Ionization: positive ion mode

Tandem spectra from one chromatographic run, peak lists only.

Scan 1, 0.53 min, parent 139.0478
139.0483 (53)  123.0701 (10)  122.0443 (7)  121.0385 (100)  118.9999 (8)  110.0655 (6)  84.0439 (10)

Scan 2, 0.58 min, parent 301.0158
299.1108 (12)  223.0571 (20)  221.0601 (100)  220.0444 (14)  186.0926 (73)  185.0844 (36)  173.1361 (11)  159.0779 (18)
152.0699 (15)  135.0422 (10)

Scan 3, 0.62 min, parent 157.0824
157.0831 (100)  141.0972 (7)  139.0383 (7)  135.0236 (9)  134.0363 (11)  120.0786 (8)  110.0751 (9)  106.9929 (11)
97.0659 (16)  97.0270 (14)

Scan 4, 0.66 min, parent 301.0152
301.0164 (10)  299.1455 (7)  283.1822 (6)  223.0616 (21)  222.0597 (16)  221.0623 (100)  204.0294 (24)  186.0876 (34)
185.0829 (44)  152.0714 (12)

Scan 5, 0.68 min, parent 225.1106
225.1114 (100)  209.0815 (11)  191.0313 (11)  174.9833 (10)  171.0702 (10)  150.1094 (9)  147.0493 (12)  136.9402 (11)
88.0367 (10)  81.0717 (9)

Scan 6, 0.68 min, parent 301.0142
301.0146 (21)  225.0772 (8)  223.0540 (30)  222.0612 (16)  221.0572 (100)  206.0308 (9)  204.0304 (15)  186.0898 (56)
185.0839 (35)  152.0669 (14)

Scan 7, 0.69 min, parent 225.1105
225.1086 (100)  213.0411 (7)  207.0303 (6)  178.0713 (9)  161.0953 (9)  152.0719 (12)  125.0229 (7)  99.0411 (6)
95.0477 (6)  87.0448 (6)

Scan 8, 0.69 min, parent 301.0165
301.0167 (31)  299.1432 (13)  265.1491 (6)  253.0112 (6)  223.0600 (15)  222.0574 (17)  221.0577 (100)  186.0884 (27)
185.0776 (17)  152.0745 (8)

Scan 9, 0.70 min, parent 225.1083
225.1100 (100)  209.0456 (5)  208.0554 (4)  201.9757 (5)  199.0137 (4)  193.0137 (4)  164.0736 (5)  152.0691 (7)
152.0511 (5)  130.0674 (5)

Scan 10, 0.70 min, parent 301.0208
301.0186 (23)  290.0767 (6)  225.1089 (12)  223.0550 (27)  222.0627 (9)  221.0578 (100)  204.0351 (9)  186.0888 (40)
185.0845 (18)  152.0710 (13)

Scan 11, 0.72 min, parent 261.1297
261.1304 (100)  244.1417 (10)  243.1342 (8)  208.1344 (11)  197.0539 (11)  183.1031 (8)  124.0475 (9)  119.0874 (8)
105.0666 (7)  84.0478 (8)

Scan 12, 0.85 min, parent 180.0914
180.0911 (66)  175.0755 (10)  171.0862 (100)  163.1405 (11)  159.0595 (9)  156.0481 (9)  151.0690 (10)  144.0051 (9)
136.0370 (9)  118.0465 (10)

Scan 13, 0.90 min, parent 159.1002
157.0540 (9)  142.0775 (8)  141.0916 (100)  139.0478 (6)  132.0778 (8)  130.0593 (6)  123.0814 (11)  98.0708 (5)
97.0643 (30)  95.0871 (7)

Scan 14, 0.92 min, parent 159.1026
147.0487 (10)  142.0637 (9)  141.0899 (100)  127.0452 (12)  125.0009 (8)  109.0423 (8)  106.9954 (10)  99.0774 (12)
97.0653 (27)  81.0714 (14)

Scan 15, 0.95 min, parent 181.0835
181.0837 (100)  171.0863 (13)  171.0184 (5)  165.0863 (5)  161.0271 (7)  159.9662 (5)  158.0688 (6)  155.0400 (6)
93.0738 (8)  93.0304 (6)

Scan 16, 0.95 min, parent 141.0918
141.0913 (64)  127.0512 (48)  118.0472 (10)  115.0554 (12)  113.0945 (23)  109.0426 (14)  107.0846 (11)  98.0667 (12)
97.0642 (100)  95.0833 (15)

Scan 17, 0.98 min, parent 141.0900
141.0923 (44)  127.0523 (17)  125.0950 (9)  123.0803 (9)  118.0450 (19)  113.0954 (8)  97.9907 (10)  97.0636 (100)
85.0641 (11)  85.0274 (10)

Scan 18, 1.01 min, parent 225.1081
225.1106 (100)  209.1624 (8)  208.1028 (7)  201.0486 (10)  192.0535 (12)  179.0653 (7)  151.1112 (9)  131.9715 (5)
126.0818 (6)  97.0295 (7)

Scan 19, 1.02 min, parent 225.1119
225.1099 (100)  209.1523 (7)  166.0510 (8)  154.9462 (9)  149.0626 (7)  141.9579 (9)  130.9809 (7)  125.0965 (10)
99.0458 (7)  95.0470 (8)

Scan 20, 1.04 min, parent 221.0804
218.0418 (61)  209.0381 (43)  195.0333 (35)  186.0882 (57)  185.1174 (60)  185.0830 (46)  177.1008 (35)  167.1037 (100)
156.0620 (31)  149.0108 (31)

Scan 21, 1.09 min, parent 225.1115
225.1091 (100)  205.0420 (8)  199.0394 (9)  189.1715 (14)  173.0183 (13)  170.0616 (10)  165.0883 (8)  154.9358 (11)
139.9985 (11)  119.0792 (9)

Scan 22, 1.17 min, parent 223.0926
223.0953 (100)  213.0948 (12)  207.1016 (12)  173.0596 (7)  171.0313 (7)  170.0617 (7)  159.1161 (7)  153.0325 (7)
147.1120 (9)  118.0633 (6)

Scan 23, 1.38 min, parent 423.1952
304.0543 (8)  291.0875 (8)  261.0690 (8)  253.0833 (8)  226.1163 (13)  225.1092 (80)  224.0968 (12)  223.0950 (100)
215.0761 (8)  195.0255 (9)

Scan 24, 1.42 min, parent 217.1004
217.1035 (16)  211.0092 (5)  201.1134 (23)  185.0826 (4)  183.1017 (100)  170.0480 (4)  169.7982 (5)  165.0893 (8)
144.0799 (20)  99.0450 (7)

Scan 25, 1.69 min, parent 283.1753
283.1783 (65)  281.1377 (11)  237.0743 (8)  195.1169 (9)  178.1108 (7)  177.1143 (45)  133.0859 (100)  133.0592 (10)
90.0629 (10)  89.0582 (21)

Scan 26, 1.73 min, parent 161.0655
161.0647 (100)  154.0502 (6)  150.0540 (9)  143.0718 (5)  139.0517 (15)  136.9540 (5)  135.0860 (5)  126.0411 (6)
125.0201 (7)  115.0559 (5)

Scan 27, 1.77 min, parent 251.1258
251.1266 (100)  235.0927 (8)  189.0568 (6)  171.0503 (7)  161.0128 (5)  136.0851 (5)  125.0540 (4)  124.1120 (5)
112.0866 (5)  81.0690 (5)

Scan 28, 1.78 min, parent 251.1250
251.1250 (100)  211.1274 (4)  204.0751 (5)  197.1162 (4)  181.0418 (4)  140.1031 (4)  136.0587 (4)  135.0809 (4)
110.0121 (5)  109.0672 (4)

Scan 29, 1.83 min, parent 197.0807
197.0823 (94)  182.0885 (8)  181.0888 (9)  179.0753 (28)  152.0428 (24)  151.0782 (12)  151.0402 (100)  136.9306 (8)
125.0625 (10)  95.0476 (14)

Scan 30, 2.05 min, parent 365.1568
365.1577 (100)  363.1596 (34)  349.0922 (6)  298.1306 (6)  238.0728 (7)  231.0837 (5)  211.0518 (6)  207.0986 (6)
127.0377 (5)  99.0413 (8)

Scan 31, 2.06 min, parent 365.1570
365.1602 (100)  363.1602 (25)  347.1581 (6)  305.1556 (11)  297.1483 (6)  274.0711 (7)  245.0398 (6)  195.1048 (6)
183.1005 (6)  167.0590 (5)

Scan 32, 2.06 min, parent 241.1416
241.1398 (100)  223.1300 (10)  197.1238 (9)  177.0877 (6)  163.1116 (8)  153.1080 (6)  95.0817 (6)  95.0423 (6)
93.0686 (6)  86.0956 (8)

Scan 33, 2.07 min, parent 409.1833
409.1834 (100)  407.1420 (5)  401.1502 (5)  365.1448 (14)  297.7906 (4)  277.1050 (4)  237.1152 (6)  209.0818 (7)
189.0500 (4)  139.0423 (4)

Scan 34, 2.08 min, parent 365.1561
365.1535 (100)  363.1591 (72)  305.1552 (23)  282.0959 (11)  261.1192 (9)  256.0918 (12)  195.1317 (10)  180.1029 (9)
153.0913 (16)  123.0381 (10)

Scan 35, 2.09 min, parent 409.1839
409.1843 (100)  368.2330 (5)  365.1528 (14)  321.1133 (3)  321.0729 (3)  270.0887 (4)  251.1252 (4)  236.1580 (4)
209.0825 (3)  148.0897 (4)

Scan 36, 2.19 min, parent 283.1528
283.1512 (100)  281.1375 (7)  265.1408 (21)  246.1768 (5)  207.1020 (7)  181.0850 (4)  147.9716 (4)  144.0748 (4)
84.0799 (4)  83.0566 (4)

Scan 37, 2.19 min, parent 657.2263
409.1895 (4)  395.1811 (4)  309.1731 (4)  273.0303 (14)  272.0338 (12)  271.0327 (100)  270.1429 (4)  207.1370 (4)
156.0088 (22)  129.0675 (4)

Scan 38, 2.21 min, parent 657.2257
413.1764 (11)  353.1541 (11)  283.1560 (13)  273.0236 (19)  272.0388 (14)  271.0294 (100)  249.1778 (10)  207.1376 (22)
195.1002 (10)  156.0110 (57)

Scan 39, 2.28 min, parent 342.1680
342.1704 (53)  323.1874 (7)  270.0533 (9)  239.1503 (7)  201.1175 (7)  193.1073 (16)  192.1018 (100)  183.0584 (8)
181.0534 (8)  177.0786 (18)

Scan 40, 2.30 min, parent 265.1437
265.1409 (100)  249.1147 (9)  231.1412 (11)  209.1211 (9)  194.0521 (8)  189.0934 (10)  185.0974 (9)  184.0935 (9)
159.0796 (9)  119.0872 (14)

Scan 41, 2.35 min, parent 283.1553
281.1259 (41)  281.0857 (40)  265.1883 (45)  265.1454 (100)  253.0880 (41)  229.1306 (48)  217.1179 (45)  211.1106 (44)
189.0923 (40)  145.0720 (41)

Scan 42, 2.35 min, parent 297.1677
297.1669 (100)  279.1209 (9)  277.1942 (10)  219.1051 (9)  205.0783 (8)  191.0392 (9)  186.0478 (8)  153.0896 (14)
148.0550 (9)  97.0603 (9)

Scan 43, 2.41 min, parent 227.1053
227.1050 (100)  209.1559 (21)  207.0551 (13)  205.0914 (15)  165.0774 (6)  161.0663 (13)  151.1110 (5)  149.0938 (6)
131.0884 (8)  127.0760 (5)

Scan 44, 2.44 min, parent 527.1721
527.1693 (100)  318.0820 (11)  317.0839 (24)  307.0016 (14)  300.0510 (11)  295.1100 (11)  285.0187 (19)  283.1482 (25)
267.1540 (14)  156.0088 (12)

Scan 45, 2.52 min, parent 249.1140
249.1138 (100)  227.1021 (7)  207.0520 (6)  205.0921 (7)  204.0766 (7)  203.0687 (5)  187.0753 (6)  173.0589 (6)
159.0804 (14)  129.0689 (5)

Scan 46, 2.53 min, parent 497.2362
497.2397 (100)  495.2442 (42)  449.1169 (3)  437.2429 (4)  419.1573 (3)  285.0286 (4)  233.0820 (3)  201.0636 (4)
181.0524 (5)  113.0744 (3)

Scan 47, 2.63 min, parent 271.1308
271.1318 (100)  251.0784 (9)  249.1188 (18)  234.0686 (7)  233.0667 (7)  219.0599 (9)  207.0524 (8)  161.0624 (7)
145.0185 (8)  137.0630 (8)

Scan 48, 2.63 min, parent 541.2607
541.2644 (100)  539.2682 (45)  539.2126 (4)  267.1793 (5)  267.1643 (5)  227.0961 (6)  227.0699 (7)  219.1021 (32)
201.0898 (6)  189.0916 (9)

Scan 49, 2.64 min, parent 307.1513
307.1492 (100)  305.1377 (9)  291.1472 (10)  289.1428 (12)  175.1108 (7)  145.0531 (9)  145.0174 (12)  135.1178 (9)
123.0426 (9)  114.0627 (9)

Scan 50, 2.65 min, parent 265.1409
265.1432 (100)  249.1484 (9)  203.0594 (6)  189.0924 (9)  159.0779 (6)  155.1067 (6)  154.0882 (6)  145.0639 (6)
127.0769 (12)  111.0406 (6)

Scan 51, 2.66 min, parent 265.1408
265.1420 (100)  249.1514 (3)  249.1059 (7)  247.1291 (3)  181.0527 (4)  162.0624 (3)  149.0944 (5)  131.0782 (3)
131.0499 (3)  111.0386 (3)

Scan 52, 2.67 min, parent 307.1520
307.1530 (100)  305.1591 (14)  291.0670 (8)  289.1358 (13)  249.1428 (9)  249.1135 (9)  151.1118 (9)  148.0866 (7)
127.0396 (10)  125.0955 (10)

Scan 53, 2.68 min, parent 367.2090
367.2054 (100)  365.2284 (5)  365.1969 (5)  357.0729 (4)  349.1776 (7)  333.1895 (5)  273.1215 (6)  236.1395 (14)
149.0598 (7)  131.0490 (5)

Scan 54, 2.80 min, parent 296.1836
277.1201 (16)  189.0912 (13)  166.0741 (14)  155.1058 (15)  151.0482 (17)  137.0978 (20)  133.0851 (100)  133.0659 (25)
102.0663 (37)  89.0586 (47)

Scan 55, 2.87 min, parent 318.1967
283.1562 (12)  240.0875 (21)  221.1430 (11)  177.1112 (22)  167.0336 (100)  155.1005 (21)  147.0441 (36)  139.0032 (11)
133.0818 (46)  89.0591 (39)

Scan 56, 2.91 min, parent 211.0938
211.0957 (100)  201.0985 (7)  175.1046 (7)  165.0735 (5)  164.0721 (9)  155.0582 (6)  151.0367 (5)  134.1075 (9)
121.0989 (7)  121.0657 (12)

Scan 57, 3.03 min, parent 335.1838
335.1804 (100)  333.1950 (7)  333.0913 (6)  319.1742 (5)  289.0639 (6)  275.0501 (7)  259.1581 (5)  253.1128 (5)
236.0484 (5)  199.0465 (6)

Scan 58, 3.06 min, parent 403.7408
401.1096 (45)  395.7347 (60)  395.2267 (100)  249.0823 (42)  232.1327 (55)  210.1170 (37)  177.1105 (59)  166.0903 (39)
133.0822 (38)  89.0612 (52)

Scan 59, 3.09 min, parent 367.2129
367.2113 (100)  365.1889 (47)  359.8550 (7)  351.2052 (7)  349.2184 (7)  319.0749 (6)  303.1513 (6)  291.1563 (7)
163.0680 (8)  135.0788 (8)

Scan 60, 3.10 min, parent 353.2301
353.2281 (100)  351.2076 (19)  351.1787 (25)  336.1797 (5)  335.2203 (10)  237.1097 (7)  183.0891 (6)  153.0912 (4)
121.0949 (4)  121.0369 (6)

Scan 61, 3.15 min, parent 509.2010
507.2548 (4)  344.0963 (2)  343.1055 (20)  325.0895 (4)  199.0594 (11)  182.0532 (9)  181.0498 (100)  181.0172 (2)
155.0711 (3)  81.0354 (2)

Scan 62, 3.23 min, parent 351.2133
351.2120 (100)  349.1947 (8)  349.1632 (7)  333.1996 (6)  295.1602 (2)  293.1312 (2)  236.0932 (2)  235.0912 (5)
151.0968 (2)  89.0588 (2)

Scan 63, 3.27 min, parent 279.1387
262.1422 (65)  261.1225 (37)  247.1304 (38)  243.1424 (45)  225.0868 (64)  223.0799 (38)  211.0743 (100)  157.0974 (45)
117.0678 (33)  105.0659 (33)

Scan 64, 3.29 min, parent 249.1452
249.1457 (100)  239.1301 (4)  235.0588 (3)  233.1123 (4)  231.1014 (3)  230.1564 (3)  194.0539 (3)  173.1272 (4)
171.1258 (3)  161.0617 (4)

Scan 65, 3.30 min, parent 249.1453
249.1443 (100)  227.0720 (7)  215.0273 (6)  197.0808 (7)  187.0222 (6)  184.9937 (9)  179.0276 (13)  171.0502 (8)
137.0918 (6)  122.1056 (5)

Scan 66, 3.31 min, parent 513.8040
511.3072 (53)  511.2040 (38)  276.1699 (59)  265.1656 (45)  211.1681 (43)  199.1226 (42)  177.1110 (100)  144.0730 (56)
131.0864 (37)  89.0611 (85)

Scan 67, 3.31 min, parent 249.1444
249.1476 (100)  243.2899 (5)  243.0721 (3)  232.1325 (4)  204.0898 (3)  198.0337 (5)  191.1052 (8)  178.0750 (6)
156.0442 (3)  121.1006 (4)

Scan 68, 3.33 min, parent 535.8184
527.3010 (37)  524.8270 (50)  277.1006 (26)  254.1429 (30)  232.1334 (25)  177.1095 (50)  166.0880 (33)  133.0816 (62)
89.0598 (100)  87.0424 (25)

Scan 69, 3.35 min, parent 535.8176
535.8222 (86)  533.2597 (54)  527.3006 (64)  335.1848 (44)  254.1442 (41)  232.1290 (44)  191.0671 (59)  177.1149 (46)
133.0833 (70)  89.0576 (100)

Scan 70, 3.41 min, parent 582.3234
582.3190 (100)  580.3472 (15)  579.3459 (16)  571.3288 (15)  276.1559 (20)  188.1040 (12)  184.0706 (16)  153.0906 (13)
133.0850 (19)  89.0587 (23)

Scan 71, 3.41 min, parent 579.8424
579.8417 (100)  577.3184 (42)  571.8355 (49)  571.3298 (41)  568.8549 (45)  333.1291 (40)  184.0738 (49)  177.1135 (42)
133.0871 (62)  89.0594 (39)

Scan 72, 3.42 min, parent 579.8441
579.8497 (68)  578.3049 (79)  571.3411 (75)  568.8467 (92)  276.1629 (86)  235.1175 (52)  209.0786 (82)  166.0942 (69)
133.0831 (55)  89.0576 (100)

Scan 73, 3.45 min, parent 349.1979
349.1965 (100)  347.1868 (15)  333.2049 (9)  313.1611 (11)  277.0732 (6)  177.0097 (5)  173.1270 (4)  167.1078 (7)
145.0629 (6)  124.1556 (6)

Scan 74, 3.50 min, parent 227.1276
227.1293 (100)  209.1162 (12)  206.0871 (11)  205.1009 (10)  191.1500 (14)  181.1219 (11)  127.0764 (12)  107.0441 (10)
85.0652 (10)  81.0703 (10)

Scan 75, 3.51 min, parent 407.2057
407.2016 (100)  405.2285 (13)  405.1911 (12)  369.1069 (7)  293.1359 (14)  291.1573 (7)  279.1551 (6)  272.1024 (6)
251.1251 (36)  205.0882 (9)

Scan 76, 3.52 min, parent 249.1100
249.1109 (100)  247.0872 (8)  225.0720 (8)  220.0698 (11)  217.0411 (10)  207.0826 (9)  179.1106 (9)  171.0720 (12)
165.1248 (9)  130.0446 (8)

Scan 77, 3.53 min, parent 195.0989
195.1009 (100)  177.0577 (6)  169.0614 (19)  152.9848 (7)  146.0614 (7)  138.0820 (6)  135.0501 (8)  133.1032 (6)
131.0434 (8)  107.0498 (6)

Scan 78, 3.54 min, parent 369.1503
369.1507 (62)  367.2052 (100)  349.2077 (11)  315.2318 (11)  267.1606 (12)  225.1061 (12)  198.0977 (14)  196.0972 (17)
195.0998 (73)  165.0924 (12)

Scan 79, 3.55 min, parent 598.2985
598.2980 (54)  596.3534 (6)  595.3477 (17)  437.2410 (4)  349.2047 (4)  291.1708 (4)  185.0762 (12)  184.0740 (100)
167.0692 (6)  124.9970 (7)

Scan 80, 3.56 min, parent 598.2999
598.2983 (72)  596.3574 (6)  595.3536 (12)  595.2999 (5)  367.1589 (5)  335.1784 (5)  251.1257 (5)  184.0716 (100)
167.0722 (4)  125.0007 (7)

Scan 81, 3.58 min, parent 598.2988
598.2983 (67)  596.3538 (8)  595.3455 (20)  595.3059 (10)  321.1660 (6)  299.1106 (16)  185.0840 (15)  184.0736 (100)
167.0650 (7)  125.0001 (6)

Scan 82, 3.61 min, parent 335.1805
335.1828 (100)  333.1981 (12)  333.1708 (10)  325.1927 (5)  291.1549 (7)  277.1401 (4)  255.1258 (4)  178.1040 (5)
146.9816 (4)  133.1029 (5)

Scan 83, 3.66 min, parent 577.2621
577.2647 (100)  461.1536 (5)  437.2213 (10)  400.8569 (5)  389.1987 (5)  335.1806 (6)  320.1696 (5)  293.1671 (6)
249.1496 (9)  137.0564 (6)

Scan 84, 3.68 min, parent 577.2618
577.2632 (100)  575.3221 (14)  437.2158 (7)  345.1612 (5)  337.1631 (5)  293.1694 (8)  249.1520 (6)  237.0630 (6)
193.1529 (7)  135.0819 (7)

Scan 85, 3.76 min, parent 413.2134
413.2178 (100)  411.2307 (5)  411.1958 (7)  379.2452 (9)  377.2279 (6)  376.2227 (5)  375.2597 (8)  297.1539 (6)
233.1216 (5)  133.1018 (6)

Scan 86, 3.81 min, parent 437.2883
437.2862 (100)  435.2719 (21)  435.2307 (33)  427.6884 (3)  421.2270 (4)  420.2362 (3)  419.2893 (6)  321.1710 (4)
317.1716 (3)  309.1414 (4)

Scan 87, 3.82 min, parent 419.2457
417.2236 (100)  417.1853 (56)  401.2450 (40)  349.1928 (54)  286.1202 (46)  279.1034 (46)  261.1515 (41)  233.0518 (39)
167.0704 (56)  161.0575 (59)

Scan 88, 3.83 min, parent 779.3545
779.3582 (100)  469.2147 (12)  447.2280 (13)  437.2107 (37)  406.2253 (13)  389.1584 (13)  364.1241 (17)  351.1812 (16)
347.1300 (13)  197.1134 (16)

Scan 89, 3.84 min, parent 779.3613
779.3596 (100)  777.3871 (12)  775.3876 (6)  624.7784 (5)  437.2157 (12)  399.2369 (6)  325.1344 (6)  307.1459 (5)
298.1959 (6)  97.0839 (11)

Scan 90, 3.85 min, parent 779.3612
779.3604 (100)  776.4173 (14)  775.4055 (15)  459.2324 (13)  451.2308 (14)  437.2197 (14)  373.2039 (14)  349.2002 (14)
213.1671 (15)  163.0811 (13)

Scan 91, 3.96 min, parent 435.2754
435.2715 (100)  433.2569 (22)  433.2221 (18)  419.2382 (5)  401.2206 (11)  319.1438 (6)  295.1555 (4)  227.1260 (9)
213.1109 (9)  155.1097 (6)

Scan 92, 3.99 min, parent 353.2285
353.2294 (100)  351.2136 (57)  333.2024 (8)  325.2112 (8)  277.1884 (8)  259.0307 (8)  222.1437 (10)  215.1047 (10)
153.0934 (7)  149.0926 (12)

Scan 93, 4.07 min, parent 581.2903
579.3500 (100)  579.2535 (12)  578.3328 (21)  479.2912 (9)  399.1558 (9)  317.1775 (9)  310.1653 (9)  275.1247 (10)
233.7868 (11)  195.0631 (9)

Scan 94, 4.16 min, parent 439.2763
439.2815 (100)  437.2807 (19)  437.2230 (19)  436.2798 (10)  421.2563 (9)  420.2296 (13)  245.0707 (15)  241.0588 (9)
188.1190 (14)  119.0853 (11)

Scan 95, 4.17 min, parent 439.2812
439.2813 (100)  437.3767 (13)  437.3480 (8)  437.2151 (10)  436.2656 (16)  388.2231 (11)  251.1226 (9)  233.0705 (8)
123.0662 (8)  95.0471 (13)

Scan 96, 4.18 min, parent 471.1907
471.1894 (100)  469.2782 (19)  455.2270 (17)  301.0962 (23)  263.0840 (28)  245.0686 (30)  227.0627 (28)  209.0499 (18)
125.0968 (22)  111.0806 (11)

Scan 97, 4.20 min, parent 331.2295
315.2276 (61)  315.2025 (50)  295.2230 (100)  236.0980 (76)  233.2015 (50)  185.0991 (53)  133.1054 (48)  131.0864 (47)
127.0753 (73)  119.0891 (66)

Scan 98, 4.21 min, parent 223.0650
223.0618 (100)  212.1160 (17)  211.0773 (15)  209.0141 (23)  207.1373 (17)  204.1184 (16)  202.0928 (18)  177.1694 (15)
125.1314 (14)  81.0722 (15)

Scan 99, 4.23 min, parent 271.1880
271.1888 (100)  244.9932 (10)  235.1329 (12)  207.1266 (13)  191.1801 (17)  186.1833 (9)  152.0190 (14)  146.1053 (11)
111.1118 (9)  85.1018 (11)

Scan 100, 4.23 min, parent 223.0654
223.0630 (100)  209.0107 (37)  202.1004 (27)  190.9987 (29)  189.0533 (20)  183.0674 (22)  153.0892 (25)  152.0397 (19)
141.9355 (20)  135.0667 (22)
